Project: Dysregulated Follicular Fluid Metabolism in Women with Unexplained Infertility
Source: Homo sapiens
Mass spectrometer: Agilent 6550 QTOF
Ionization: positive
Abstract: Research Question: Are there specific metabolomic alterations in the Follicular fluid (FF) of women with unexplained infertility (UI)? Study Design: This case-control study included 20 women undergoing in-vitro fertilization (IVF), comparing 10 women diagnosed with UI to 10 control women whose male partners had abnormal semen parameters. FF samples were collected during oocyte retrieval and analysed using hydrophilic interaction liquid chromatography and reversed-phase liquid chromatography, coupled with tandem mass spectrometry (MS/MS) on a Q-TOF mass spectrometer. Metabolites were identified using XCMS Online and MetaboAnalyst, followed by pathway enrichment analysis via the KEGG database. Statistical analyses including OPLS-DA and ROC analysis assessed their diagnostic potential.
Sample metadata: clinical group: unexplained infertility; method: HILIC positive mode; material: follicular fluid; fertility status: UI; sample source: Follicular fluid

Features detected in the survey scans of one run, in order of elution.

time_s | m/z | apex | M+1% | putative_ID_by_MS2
57 | 368.4221 | 3.8e4 | - |
60 | 663.4496 | 1.1e6 | 44 |
60 | 874.7807 | 6.6e5 | 59 | C55H100O6 [M+NH4]+
60 | 872.7651 | 4.5e5 | 56 |
60 | 494.5626 | 2.9e5 | 30 |
60 | 898.7797 | 2.5e5 | 55 |
60 | 522.5933 | 2.2e5 | 35 |
60 | 900.7945 | 2.0e5 | 51 |
60 | 637.3011 | 1.9e5 | 31 |
60 | 896.7638 | 1.2e5 | 58 |
60 | 358.2262 | 1.1e5 | 23 |
60 | 466.5311 | 1.0e5 | - |
60 | 372.2407 | 1.0e5 | 25 |
60 | 508.5417 | 9.7e4 | - |
60 | 654.3271 | 8.7e4 | 34 |
60 | 848.7635 | 8.6e4 | 49 |
60 | 680.4751 | 6.0e4 | 46 |
60 | 536.5720 | 5.8e4 | - |
60 | 922.7779 | 5.8e4 | 55 |
60 | 846.7475 | 5.2e4 | 53 |
60 | 924.7925 | 4.7e4 | 51 |
60 | 480.5099 | 4.2e4 | - |
60 | 870.7473 | 4.1e4 | 54 |
60 | 607.3858 | 3.9e4 | - |
60 | 575.4979 | 2.9e4 | 40 |
60 | 601.5138 | 2.6e4 | 41 |
60 | 577.5136 | 2.4e4 | 35 |
60 | 391.2809 | 2.0e4 | - |
60 | 879.7338 | 2.0e4 | - |
60 | 880.7276 | 1.8e4 | - |
60 | 533.5239 | 1.8e4 | - |
60 | 844.7313 | 1.7e4 | - |
60 | 820.7312 | 1.5e4 | 51 |
60 | 603.5285 | 1.4e4 | 39 |
60 | 877.7194 | 1.3e4 | 62 |
60 | 599.4979 | 1.2e4 | 51 |
60 | 551.3240 | 1.2e4 | - |
60 | 822.7455 | 1.1e4 | 52 |
60 | 903.7338 | 8.5e3 | - |
62 | 752.5094 | 6.2e4 | 26 |
